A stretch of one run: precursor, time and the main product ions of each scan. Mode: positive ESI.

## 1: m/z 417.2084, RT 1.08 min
Tall (above 25% of base peak):
175.119
Medium (5-25%):
86.098; 102.056; 112.081; 116.074; 120.087; 126.051; 127.058; 133.057; 141.060; 155.124; 159.114; 173.120; 176.118; 183.119; 185.053; 187.143; 189.114; 195.037; 228.144; 229.109; 232.126; 260.111

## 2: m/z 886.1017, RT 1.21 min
Tall (above 25% of base peak):
175.117; 265.079
Medium (5-25%):
176.125; 266.083; 287.163; 644.010
Short (below 5%):
149.033; 197.102; 291.150; 633.083; 688.283

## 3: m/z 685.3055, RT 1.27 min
Tall (above 25% of base peak):
175.118
Medium (5-25%):
176.120; 622.040
Short (below 5%):
84.082; 86.097; 186.120; 231.100; 277.025; 331.082; 623.050; 683.197

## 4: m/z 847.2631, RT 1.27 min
Tall (above 25% of base peak):
175.117
Medium (5-25%):
176.119; 229.151; 359.071; 622.059
Short (below 5%):
221.087

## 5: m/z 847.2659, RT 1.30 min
Tall (above 25% of base peak):
175.119
Medium (5-25%):
176.125; 204.131; 225.123; 229.154
Short (below 5%):
212.099; 359.002; 407.184; 660.906

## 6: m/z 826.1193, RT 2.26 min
Tall (above 25% of base peak):
188.070; 622.029
Medium (5-25%):
189.073; 205.097; 623.034

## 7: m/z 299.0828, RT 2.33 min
Tall (above 25% of base peak):
136.061; 152.057
Medium (5-25%):
137.055; 187.105
Short (below 5%):
97.028

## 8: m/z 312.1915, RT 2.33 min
Tall (above 25% of base peak):
180.086
Medium (5-25%):
110.034; 110.074; 135.030; 137.079; 153.040; 181.088
Short (below 5%):
99.053

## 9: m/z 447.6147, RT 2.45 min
Tall (above 25% of base peak):
136.062; 152.057
Medium (5-25%):
102.054; 137.062; 143.118; 187.071; 201.120; 216.086
Short (below 5%):
86.097; 171.111; 173.127; 197.131; 200.106; 215.134; 229.122

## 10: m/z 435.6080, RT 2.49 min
Tall (above 25% of base peak):
112.050; 136.061; 152.055
Medium (5-25%):
135.032; 137.065; 153.043; 153.057; 171.078; 197.131; 201.125; 203.104; 215.137; 216.086; 217.087; 332.077
Short (below 5%):
104.057; 120.081; 147.077; 187.106; 192.077

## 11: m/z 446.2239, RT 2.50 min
Tall (above 25% of base peak):
136.062; 152.058
Medium (5-25%):
86.099; 135.028; 137.065; 141.069; 143.120; 201.120; 216.088
Short (below 5%):
101.070; 153.040; 155.081; 169.060; 183.116; 215.134

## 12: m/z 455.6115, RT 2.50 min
Tall (above 25% of base peak):
136.062; 152.056; 216.084
Medium (5-25%):
100.021; 120.084; 130.048; 147.075; 153.054; 155.068; 171.114; 183.148; 187.064; 187.110; 189.087; 212.101; 215.140; 217.088; 244.128; 246.073; 272.159; 273.116; 301.162
Short (below 5%):
86.100; 102.057; 110.076; 120.063; 137.066; 138.052; 183.108; 201.123; 215.096; 227.096; 228.174; 230.100; 281.129; 308.205

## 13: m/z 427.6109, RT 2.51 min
Tall (above 25% of base peak):
136.062
Medium (5-25%):
112.049; 137.063; 152.058; 192.076; 216.089; 425.238
Short (below 5%):
212.099

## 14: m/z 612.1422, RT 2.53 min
Tall (above 25% of base peak):
136.064; 152.058; 216.093; 332.075
Medium (5-25%):
113.056; 129.102; 137.062; 140.017; 153.072; 187.107; 187.145; 213.080; 213.129; 215.091; 217.088; 232.083; 233.092; 234.106; 245.089; 261.150; 290.060; 300.154; 301.115; 331.159; 375.129; 379.004; 385.175; 398.174; 399.181; 412.038; 432.152; 492.066; 590.052; 609.248; 610.177; 610.327

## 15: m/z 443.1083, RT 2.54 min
Tall (above 25% of base peak):
136.062; 152.056
Medium (5-25%):
127.051; 137.064; 153.058; 215.139; 216.091; 226.118; 231.099; 245.113; 332.081
Short (below 5%):
155.082; 187.102; 197.131; 201.093; 227.105

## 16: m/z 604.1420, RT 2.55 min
Tall (above 25% of base peak):
136.061; 152.055; 216.087
Medium (5-25%):
136.033; 153.053; 159.084; 169.098; 186.116; 189.088; 199.111; 203.141; 214.117; 229.098; 231.095; 243.114; 244.132; 245.077; 288.122; 300.147; 307.128; 317.150; 332.075; 342.163; 387.192; 401.172; 412.041; 415.194; 492.065; 571.275; 586.281; 590.085; 601.295; 602.254; 602.332
Short (below 5%):
186.082; 254.117

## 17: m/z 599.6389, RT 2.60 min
Tall (above 25% of base peak):
136.062; 152.057; 216.088
Medium (5-25%):
112.051; 120.080; 153.060; 161.059; 204.091; 217.084; 245.077; 263.100; 332.078; 392.152; 479.178; 492.072
Short (below 5%):
81.037; 264.101

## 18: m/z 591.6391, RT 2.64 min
Tall (above 25% of base peak):
136.062; 216.089
Medium (5-25%):
112.051; 137.057; 152.057; 185.094; 191.102; 215.135; 217.084; 225.125; 227.177; 246.042; 288.117; 332.074; 363.166; 374.156; 389.160; 555.271; 588.256; 589.310
Short (below 5%):
202.067; 217.121; 218.123; 228.141; 229.119; 247.054; 342.133; 456.236; 589.196

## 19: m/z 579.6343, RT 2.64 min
Tall (above 25% of base peak):
112.050; 136.061; 216.086
Medium (5-25%):
113.051; 120.068; 152.054; 173.062; 192.074; 201.125; 202.084; 203.133; 205.096; 213.094; 215.100; 229.120; 231.055; 231.094; 233.154; 237.075; 240.099; 246.136; 286.100; 288.117; 304.154; 310.128; 332.075; 337.113; 346.116; 355.120; 357.191; 367.194; 405.229; 445.155; 492.073; 560.252; 577.281

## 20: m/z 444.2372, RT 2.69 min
Tall (above 25% of base peak):
201.123; 204.136; 215.138; 227.103; 228.135; 244.094
Medium (5-25%):
86.094; 116.072; 132.102; 147.078; 171.147; 173.091; 173.120; 183.115; 185.161; 187.068; 187.105; 199.108; 199.146; 200.143; 201.085; 203.115; 211.110; 213.158; 214.155; 216.140; 217.116; 229.120; 231.092; 240.133; 243.128; 259.106; 313.157; 317.219; 329.186; 330.151

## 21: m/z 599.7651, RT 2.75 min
Tall (above 25% of base peak):
136.075; 348.119; 366.128; 407.229
Medium (5-25%):
137.075; 147.076; 152.053; 173.089; 175.070; 185.056; 185.091; 202.084; 203.066; 205.088; 211.141; 213.124; 215.141; 234.143; 235.143; 236.142; 263.136; 303.100; 310.176; 320.131; 338.138; 345.144; 345.181; 357.175; 362.212; 367.136; 373.133; 433.234; 437.208; 465.192; 501.189; 562.288

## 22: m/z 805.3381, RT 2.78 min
Tall (above 25% of base peak):
129.101; 433.171; 805.342
Medium (5-25%):
126.051; 175.119; 187.105; 213.086; 217.121; 226.117; 229.112; 230.115; 244.130; 295.120; 304.130; 316.177; 344.122; 355.155; 373.166; 434.163; 585.239; 585.266; 716.296
Short (below 5%):
168.065; 201.127; 269.155; 278.155; 293.110; 357.179; 358.172; 415.171; 427.206; 442.183; 470.235; 471.240; 640.282; 803.351

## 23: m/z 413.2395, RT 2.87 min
Tall (above 25% of base peak):
136.062; 162.041; 181.096
Medium (5-25%):
116.069; 137.065; 143.117; 163.045; 171.112; 182.101; 199.106; 215.140
Short (below 5%):
112.039; 280.164; 281.094

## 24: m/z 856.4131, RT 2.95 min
Tall (above 25% of base peak):
175.117; 856.416
Medium (5-25%):
168.063; 176.119; 186.080; 187.111; 204.085; 270.169; 345.177; 366.147; 368.225; 414.170; 426.237; 457.232; 513.185; 520.196; 613.330; 614.232; 654.251; 826.410
Short (below 5%):
86.100; 198.121; 230.160; 231.107; 246.124; 259.078; 298.140; 316.148; 358.182; 415.206; 426.186; 466.255; 484.218; 495.254; 543.190; 852.372

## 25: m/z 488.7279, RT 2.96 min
Tall (above 25% of base peak):
120.081; 276.133; 343.207
Medium (5-25%):
121.082; 129.066; 175.118; 177.100; 183.111; 187.107; 191.116; 205.096; 215.138; 217.118; 228.138; 229.117; 229.152; 231.114; 243.133; 255.143; 272.167; 372.178; 458.232
Short (below 5%):
199.182; 201.126; 219.113; 259.090; 302.146

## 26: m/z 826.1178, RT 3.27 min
Tall (above 25% of base peak):
188.069; 622.030
Medium (5-25%):
189.073; 204.134; 205.096; 623.031

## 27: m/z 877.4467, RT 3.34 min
Tall (above 25% of base peak):
188.070; 204.133; 205.099; 413.167; 431.180; 670.300
Medium (5-25%):
144.084; 204.086; 206.102; 213.126; 234.144; 240.138; 261.153; 262.144; 275.182; 318.177; 348.191; 360.145; 363.194; 374.114; 387.153; 390.194; 392.219; 404.229; 406.196; 414.177; 432.177; 434.222; 511.264; 534.245; 560.810; 600.261; 640.366; 651.917; 674.245; 874.413

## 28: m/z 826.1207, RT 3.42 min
Tall (above 25% of base peak):
188.071; 205.097; 622.030
Medium (5-25%):
189.073; 204.133; 359.196; 400.214; 623.034; 738.385
Short (below 5%):
206.098

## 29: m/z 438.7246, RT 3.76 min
Tall (above 25% of base peak):
187.143
Medium (5-25%):
129.103; 147.109; 188.143; 215.139; 226.119; 230.116; 283.141; 433.210
Short (below 5%):
86.098; 101.067; 130.050; 141.066; 177.061; 202.126; 210.099; 217.077; 231.114; 270.121; 318.176; 319.178; 383.186

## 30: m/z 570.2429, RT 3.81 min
Tall (above 25% of base peak):
570.242
Medium (5-25%):
552.230
Short (below 5%):
110.072; 129.099; 147.111; 159.115; 167.091; 169.095; 173.063; 175.122; 185.096; 187.110; 207.119; 215.140; 216.096; 217.115; 225.131; 228.134; 229.156; 244.163; 285.154; 298.159; 325.126; 326.143; 335.211; 335.242; 380.209; 484.225; 516.207; 518.241; 519.245; 534.223; 553.236; 554.256; 556.250; 568.221

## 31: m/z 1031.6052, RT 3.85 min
Tall (above 25% of base peak):
480.283; 481.287
Medium (5-25%):
462.272; 482.286; 498.294; 499.297; 516.305; 1031.609
Short (below 5%):
463.275

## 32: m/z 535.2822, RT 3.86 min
Tall (above 25% of base peak):
126.023; 337.253; 355.266; 462.269; 480.286; 481.284; 518.232; 519.237; 520.270
Medium (5-25%):
148.013; 159.110; 161.138; 177.129; 199.144; 200.159; 227.145; 274.110; 314.149; 319.240; 338.262; 356.273; 373.272; 450.268; 462.221; 463.278; 464.281; 482.284; 498.299; 499.298; 500.233; 500.304; 501.226; 502.260; 520.156; 520.221; 521.223

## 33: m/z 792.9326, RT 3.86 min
Tall (above 25% of base peak):
274.193; 462.272; 480.287; 481.289
Medium (5-25%):
275.193; 278.155; 463.276; 482.286; 498.300; 499.297

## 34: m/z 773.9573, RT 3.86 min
Tall (above 25% of base peak):
260.201; 480.285; 481.287
Medium (5-25%):
462.275; 463.277; 482.286; 498.297; 499.300; 516.305
Short (below 5%):
517.309

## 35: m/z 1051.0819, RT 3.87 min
Tall (above 25% of base peak):
480.290
Medium (5-25%):
260.196; 288.199; 339.183; 414.243; 442.274; 462.264; 463.293; 481.275; 481.301; 482.284; 498.292; 499.308; 516.310; 517.304; 517.339; 519.218; 519.315; 531.301; 532.302; 533.311; 534.296; 535.257; 536.266; 536.301; 538.269; 554.291; 557.321; 558.338; 559.341; 560.327; 564.289; 803.523; 1031.610; 1032.621; 1033.617

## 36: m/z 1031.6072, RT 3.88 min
Tall (above 25% of base peak):
480.287; 481.290
Medium (5-25%):
462.275; 482.288; 498.297; 499.302; 516.310; 1031.611
Short (below 5%):
463.278

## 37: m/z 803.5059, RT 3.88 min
Tall (above 25% of base peak):
288.206
Medium (5-25%):
157.098; 289.210; 292.204; 462.276; 480.288
Short (below 5%):
129.104; 463.275

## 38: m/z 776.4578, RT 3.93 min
Tall (above 25% of base peak):
480.281; 481.285
Medium (5-25%):
462.270; 463.274; 482.283; 498.292; 499.295; 516.302
Short (below 5%):
126.023

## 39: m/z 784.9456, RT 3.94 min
Tall (above 25% of base peak):
480.281; 481.284; 498.293; 538.284
Medium (5-25%):
462.270; 463.274; 499.295; 516.296; 533.289; 539.280
Short (below 5%):
126.021; 482.283; 520.278; 540.289

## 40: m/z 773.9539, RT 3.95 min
Tall (above 25% of base peak):
480.282; 481.285
Medium (5-25%):
462.271; 463.274; 482.284; 498.294; 499.297; 516.304
Short (below 5%):
126.023

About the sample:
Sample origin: Mus musculus
Acquired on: maXis
Treatment: gavage of Taurocholic acid
Extract: methanol-water (7:3)
Health: healthy
Material: jejunum
Background: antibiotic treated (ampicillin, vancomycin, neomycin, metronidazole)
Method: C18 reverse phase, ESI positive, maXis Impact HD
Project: Antibiotic Mice All Tissue
Keywords: Antibiotics, Bile Acids, Mice tissue
Accession: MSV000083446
